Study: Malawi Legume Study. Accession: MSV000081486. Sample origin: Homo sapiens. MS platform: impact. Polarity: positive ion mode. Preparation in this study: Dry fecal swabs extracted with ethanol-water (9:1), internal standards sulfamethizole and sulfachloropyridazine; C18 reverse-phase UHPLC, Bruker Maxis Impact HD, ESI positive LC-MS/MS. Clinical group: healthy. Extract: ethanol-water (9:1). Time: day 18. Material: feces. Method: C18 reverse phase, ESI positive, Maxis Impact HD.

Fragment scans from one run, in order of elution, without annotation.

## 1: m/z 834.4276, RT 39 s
# m/e	Int.
126.0542	45
138.0543	72
155.1182	63
243.1987	41
271.1823	43
328.2015	91
454.2316	97
471.2602	46
472.2538	51
542.2911	68
614.3132	48
631.3376	98
632.3329	100
643.9995	48

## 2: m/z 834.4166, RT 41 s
# m/e	Int.
138.0526	10
155.1148	7
272.1278	6
328.1944	15
360.2320	8
426.2404	6
454.2221	6
472.2574	7
488.2886	9
542.2957	9
631.3491	14
632.3729	7
816.4207	6
834.4202	100

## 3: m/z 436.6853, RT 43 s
# m/e	Int.
120.0830	13
133.0587	8
171.9271	7
178.0570	7
182.9971	7
183.0348	7
201.0366	7
284.1280	7
300.1344	12
335.1535	8
335.6501	10
345.1344	12
431.1706	7
436.6895	100

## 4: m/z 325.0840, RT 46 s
# m/e	Int.
107.0492	24
128.0517	17
133.0279	20
160.0447	7
163.0857	7
164.0862	7
174.0568	18
189.0690	93
190.0732	18
191.0798	22
229.0650	17
277.0986	7
295.1089	9
323.1077	100

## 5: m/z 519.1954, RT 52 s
# m/e	Int.
122.0602	7
128.0482	5
160.0428	15
189.0704	43
191.0787	6
229.0628	6
277.1004	6
295.1188	6
296.1071	5
323.1057	100
324.1089	13
325.1048	8
340.1350	55
341.1324	9

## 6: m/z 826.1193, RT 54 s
# m/e	Int.
144.0856	4
146.0595	6
188.0699	12
205.0971	25
206.0972	5
540.0062	5
622.0301	100
623.0410	12
643.9993	6

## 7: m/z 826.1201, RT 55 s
# m/e	Int.
146.0608	4
188.0703	30
205.0971	28
540.0081	6
622.0278	100
623.0352	16

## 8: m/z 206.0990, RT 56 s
# m/e	Int.
118.0643	8
132.0804	5
143.0729	4
144.0806	9
146.0597	34
159.0925	7
188.0706	100
189.0744	11

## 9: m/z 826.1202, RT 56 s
# m/e	Int.
188.0710	24
205.0972	25
206.1015	5
622.0283	100
623.0294	15

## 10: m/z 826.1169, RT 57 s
# m/e	Int.
188.0721	19
205.0974	35
540.0067	4
622.0292	100
623.0328	14

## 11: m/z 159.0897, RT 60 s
# m/e	Int.
77.0072	11
84.0438	7
113.9636	7
115.0518	11
118.0336	9
125.0018	15
125.0229	9
130.0635	7
131.9761	12
132.0786	27
135.9414	9
139.0489	8
148.0563	9
159.0911	100

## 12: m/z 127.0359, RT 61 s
# m/e	Int.
84.9595	48
102.9661	5
125.5307	8
127.0365	100

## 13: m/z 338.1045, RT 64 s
# m/e	Int.
83.0595	19
100.0229	19
107.0492	22
121.0662	30
143.0705	33
172.0429	23
174.0582	29
188.0366	26
189.0703	100
194.9845	21
254.1471	34
305.0892	22
318.0981	25
323.1025	51

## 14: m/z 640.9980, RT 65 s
# m/e	Int.
283.7467	20
329.2234	16
357.9586	16
399.0683	16
417.3466	17
455.9960	24
522.0237	17
540.0161	21
561.0590	18
581.9502	18
582.0167	26
602.0169	68
603.0224	17
641.0054	100

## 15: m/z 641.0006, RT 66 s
# m/e	Int.
191.9509	16
232.9674	16
235.2155	19
240.1036	19
371.1038	17
413.0243	17
413.9815	18
435.9927	15
451.1459	20
508.7134	17
520.6067	15
583.0242	15
602.0250	50
641.0021	100

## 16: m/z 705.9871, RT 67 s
# m/e	Int.
160.0811	4
212.9111	4
517.8111	4
602.0230	9
622.0252	5
644.0076	100
645.0137	17
705.9803	27

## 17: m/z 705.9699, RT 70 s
# m/e	Int.
84.9103	9
88.1085	12
163.0368	10
264.0049	9
539.9908	9
602.0156	25
608.9382	9
622.0317	12
641.4955	14
644.0076	100
645.0165	36
665.9903	10
685.9810	9
705.9767	77

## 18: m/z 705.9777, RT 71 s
# m/e	Int.
84.9585	8
89.0991	5
394.0785	5
404.9724	5
437.8059	5
547.3131	7
602.0162	12
622.0218	11
644.0139	100
645.0021	13
645.0553	7
646.0247	5
657.9414	5
705.9825	41

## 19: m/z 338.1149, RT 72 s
# m/e	Int.
121.0549	30
122.0569	26
123.0933	38
144.0729	23
166.0870	27
168.0821	31
204.0410	23
210.1204	23
240.0072	28
300.1418	25
306.0717	25
313.1644	31
319.1273	36
323.1025	100

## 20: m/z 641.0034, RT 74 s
# m/e	Int.
247.9911	20
290.9184	19
317.0238	23
341.0544	23
343.9065	20
352.0477	20
430.9438	28
526.7142	20
551.7238	20
575.9503	22
602.0283	80
603.0157	21
622.0392	40
641.0029	100

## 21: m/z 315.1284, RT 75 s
# m/e	Int.
102.0580	7
121.1009	5
139.0845	6
149.0589	100
150.0653	18
166.0298	6
193.0317	6
220.9618	7
260.9164	6
293.0484	9
296.1764	8
298.0808	5
303.2019	8
305.1456	6

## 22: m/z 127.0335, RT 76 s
# m/e	Int.
84.9590	100
102.9714	22
105.0201	16

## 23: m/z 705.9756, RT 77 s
# m/e	Int.
182.0536	6
183.0440	6
201.0119	8
269.9450	8
351.9850	7
551.9352	6
582.0236	14
602.0295	29
622.0345	11
640.9987	7
644.0127	100
645.0140	7
645.0499	7
705.9766	23

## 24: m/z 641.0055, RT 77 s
# m/e	Int.
195.1154	21
245.9332	17
287.1041	17
296.9364	16
327.9970	15
393.9797	23
505.9762	22
517.9932	18
521.9927	19
540.0117	16
555.9479	19
602.0235	67
622.0187	17
641.0038	100

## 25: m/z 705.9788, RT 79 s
# m/e	Int.
140.0681	6
248.9802	7
510.9133	8
520.5159	7
541.1973	7
561.6036	6
589.6127	6
601.9426	8
602.0222	34
603.0261	8
622.0417	11
644.0171	100
645.0148	11
705.9703	30

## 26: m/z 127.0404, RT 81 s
# m/e	Int.
83.0479	5
84.9592	27
86.9623	5
91.0266	5
102.9704	11
109.0251	4
110.0590	9
120.9781	6
127.0384	100

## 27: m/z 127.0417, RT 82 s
# m/e	Int.
82.0686	8
84.9608	26
95.0114	5
98.9850	6
102.9668	6
120.9802	5
127.0389	100

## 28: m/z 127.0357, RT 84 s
# m/e	Int.
84.9591	100
86.9542	10
90.9463	13
98.0296	9
109.0294	14
110.9536	14

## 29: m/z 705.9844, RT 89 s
# m/e	Int.
88.1102	9
227.9584	8
271.0555	11
308.9597	13
329.8947	9
395.0172	9
430.8675	8
459.2462	11
517.8494	12
582.0078	12
600.4496	10
602.0252	25
644.0117	100
645.0342	20

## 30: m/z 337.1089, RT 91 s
# m/e	Int.
94.0667	1
147.0459	11
163.0809	2
189.0669	2
201.2342	2
229.0922	2
238.9322	2
244.8927	2
287.1126	2
309.0465	2
323.1078	2
327.0996	2
335.2261	2
337.1046	100

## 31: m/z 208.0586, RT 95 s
# m/e	Int.
116.0493	6
144.0462	6
161.9713	7
162.0096	15
162.0548	100
163.0605	20
176.0335	7
178.9833	8
184.1086	9
188.9576	7
190.0524	38
199.0496	9
202.9837	10
208.0612	28

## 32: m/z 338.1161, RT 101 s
# m/e	Int.
90.9731	49
119.0207	57
130.0663	100
190.1178	51
201.0056	49
231.0355	62
247.0730	57
258.9978	62
273.0899	66
305.0890	47
323.0717	53
323.1097	53
336.1368	72
336.1681	49

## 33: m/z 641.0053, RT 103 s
# m/e	Int.
167.9355	10
195.9096	11
208.0947	13
247.9325	12
268.9194	12
289.9403	15
329.0261	16
418.0692	10
447.1258	13
509.6021	18
553.6697	11
602.0201	42
602.9347	12
640.9971	100

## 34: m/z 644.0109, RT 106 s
# m/e	Int.
245.9443	2
283.1176	1
328.9960	2
562.0188	1
565.7928	2
566.4283	2
572.5701	1
601.9563	1
602.0265	2
640.9249	1
640.9991	11
641.4634	1
641.5079	2
644.0134	100

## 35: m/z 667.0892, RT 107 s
# m/e	Int.
137.0392	4
244.9279	4
292.9254	4
393.9739	5
471.4594	4
487.1826	6
539.9988	15
542.0121	4
552.8342	5
558.0131	6
622.0299	100
623.0248	16
624.0308	5

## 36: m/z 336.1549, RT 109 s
# m/e	Int.
95.0919	10
147.1114	11
162.0533	11
162.9880	15
169.1285	10
178.0438	12
189.1474	11
203.0813	9
250.0106	12
292.8851	9
300.1407	11
312.9255	11
318.1365	9
336.1538	100

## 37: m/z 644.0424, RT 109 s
# m/e	Int.
165.0273	27
243.9180	23
280.9994	20
311.0613	23
383.9756	21
450.0936	21
523.2108	21
551.9390	26
559.9666	24
602.0327	66
603.0324	40
622.0829	25
641.0023	100
641.4969	54

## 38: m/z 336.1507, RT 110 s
# m/e	Int.
142.1255	16
172.0243	13
192.0577	14
197.0528	12
225.1045	12
247.1143	13
253.0039	12
269.1006	12
278.0258	11
292.8813	12
300.0142	13
312.9727	16
317.1727	11
336.1533	100

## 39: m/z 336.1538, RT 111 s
# m/e	Int.
110.0710	15
120.0408	15
133.0277	11
133.0445	13
166.0599	11
201.1197	13
203.0690	13
204.9413	11
212.0682	11
285.7997	11
318.1529	11
321.0844	17
334.2446	11
336.1530	100

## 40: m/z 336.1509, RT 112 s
# m/e	Int.
126.0519	88
149.0633	100
152.9851	76
156.0693	91
168.0569	76
171.1176	100
224.2170	73
237.1006	73
238.0725	85
261.0660	100
284.0275	73
296.0784	85
314.8993	91
323.0916	88

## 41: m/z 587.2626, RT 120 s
# m/e	Int.
126.0541	45
144.0674	32
168.0662	19
186.0767	44
203.1055	11
204.0877	100
229.1554	18
231.0932	11
344.1823	15
366.1416	23
367.1448	9
459.2460	25
547.2574	10
558.0157	15

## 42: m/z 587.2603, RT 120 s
# m/e	Int.
116.0665	30
126.0547	15
138.0601	48
168.0657	15
185.0938	15
186.0785	89
203.0994	22
204.0873	100
229.1553	17
231.0985	37
344.1831	26
366.1400	41
459.2478	44
558.0181	30

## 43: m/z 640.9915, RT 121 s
# m/e	Int.
186.0812	31
393.9714	38
464.5087	28
466.9510	26
488.0537	38
498.9907	28
501.9915	31
521.9965	29
545.0835	27
582.0156	42
601.9834	53
602.0239	100
622.0303	27
638.0024	28

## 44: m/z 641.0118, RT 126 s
# m/e	Int.
248.9789	30
256.0795	16
273.9454	18
311.9536	22
319.0562	19
353.9204	27
371.9715	23
491.0266	20
493.1747	16
591.2591	22
601.8538	22
602.0176	100
608.2019	20
625.2331	23

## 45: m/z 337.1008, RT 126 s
# m/e	Int.
90.0564	4
98.0597	5
125.9575	7
147.0460	11
173.1221	5
202.0202	4
247.1467	5
261.0482	4
261.1454	4
265.0352	5
318.1105	4
331.1895	5
335.1673	4
337.1049	100

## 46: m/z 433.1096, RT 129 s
# m/e	Int.
86.0953	22
107.0485	100
122.0268	15
134.1076	9
141.0996	12
147.0653	21
161.0634	8
173.1305	18
181.0120	26
310.0413	13
314.2062	11
327.0621	10
358.9925	10
431.1001	10

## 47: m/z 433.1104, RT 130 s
# m/e	Int.
99.0438	9
107.0488	100
108.0523	8
122.0253	16
124.0220	6
161.0601	8
163.9843	8
181.0097	14
191.0713	9
233.1494	9
253.1083	16
287.0523	8
327.0679	18
433.1097	51

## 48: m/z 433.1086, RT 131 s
# m/e	Int.
85.0272	6
99.0434	5
107.0487	100
108.0538	14
122.0266	25
147.0490	7
163.9842	6
173.1310	7
181.0115	17
191.0679	11
235.0968	10
253.1035	15
327.0577	13
433.1083	41

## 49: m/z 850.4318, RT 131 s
# m/e	Int.
199.1048	14
204.0859	12
266.1490	14
294.9277	10
359.0484	10
365.2148	23
366.2252	12
389.1621	19
438.3564	10
476.0031	10
486.2202	100
487.2148	21
633.5634	11
850.4327	71

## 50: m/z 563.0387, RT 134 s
# m/e	Int.
271.0366	10
293.0132	100
294.0168	10
295.0118	11
311.0245	12

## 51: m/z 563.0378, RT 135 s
# m/e	Int.
211.0576	4
292.9735	8
293.0135	100
294.0196	22
295.0103	19
311.0222	9

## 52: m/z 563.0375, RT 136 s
# m/e	Int.
293.0132	100
294.0208	10
295.0124	11
311.0159	4

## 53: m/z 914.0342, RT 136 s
# m/e	Int.
204.0908	12
274.0524	9
293.0159	100
294.0089	12
311.0259	27
358.0095	9
485.5675	9
525.0306	11
622.0220	9
644.0156	18
678.5597	8
685.6877	14
768.1059	8
828.6497	8

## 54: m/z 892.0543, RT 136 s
# m/e	Int.
156.0098	22
271.0327	40
272.0359	5
273.0261	7
455.9907	5
540.0045	10
622.0297	100
623.0333	9

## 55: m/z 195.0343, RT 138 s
# m/e	Int.
84.0790	24
120.0781	71
121.0265	100
121.0848	13
125.9649	14
131.0490	18
135.0412	25
152.9791	20
165.0879	20
166.1879	18
170.0013	14
171.1160	18
171.9697	14
173.0482	17

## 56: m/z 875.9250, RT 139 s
# m/e	Int.
126.0539	14
168.0555	11
168.0667	12
199.1078	13
203.1004	21
204.0871	100
206.0954	15
546.5883	12
549.0938	15
682.3403	15
706.9915	11
714.1155	11
749.7836	12
855.3497	12

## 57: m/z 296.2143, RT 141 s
# m/e	Int.
88.0767	5
109.0997	4
113.0591	6
114.0374	5
116.0736	5
125.1240	4
142.1243	4
158.1140	10
161.1352	7
175.1340	4
198.1828	4
203.0202	6
207.0731	5
296.2147	100

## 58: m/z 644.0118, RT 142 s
# m/e	Int.
192.0214	7
249.0261	7
279.0483	6
326.0666	7
364.0686	10
366.1385	9
382.0822	13
399.8471	6
440.6771	9
453.1076	6
494.1387	7
592.6884	6
641.0134	12
644.0085	100

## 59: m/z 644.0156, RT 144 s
# m/e	Int.
213.1262	2
215.1416	6
318.0357	2
318.1149	2
329.0577	2
385.0871	2
393.9729	3
558.5518	2
570.2498	2
602.0252	8
637.9760	2
641.0044	15
641.5024	3
644.0105	100

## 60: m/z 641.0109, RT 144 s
# m/e	Int.
114.0996	23
204.9697	20
244.2632	20
298.9649	20
351.9676	32
352.9906	21
391.9704	23
561.9979	23
582.0134	31
602.0182	100
603.0249	21
637.9703	32
639.1833	20
641.0044	97
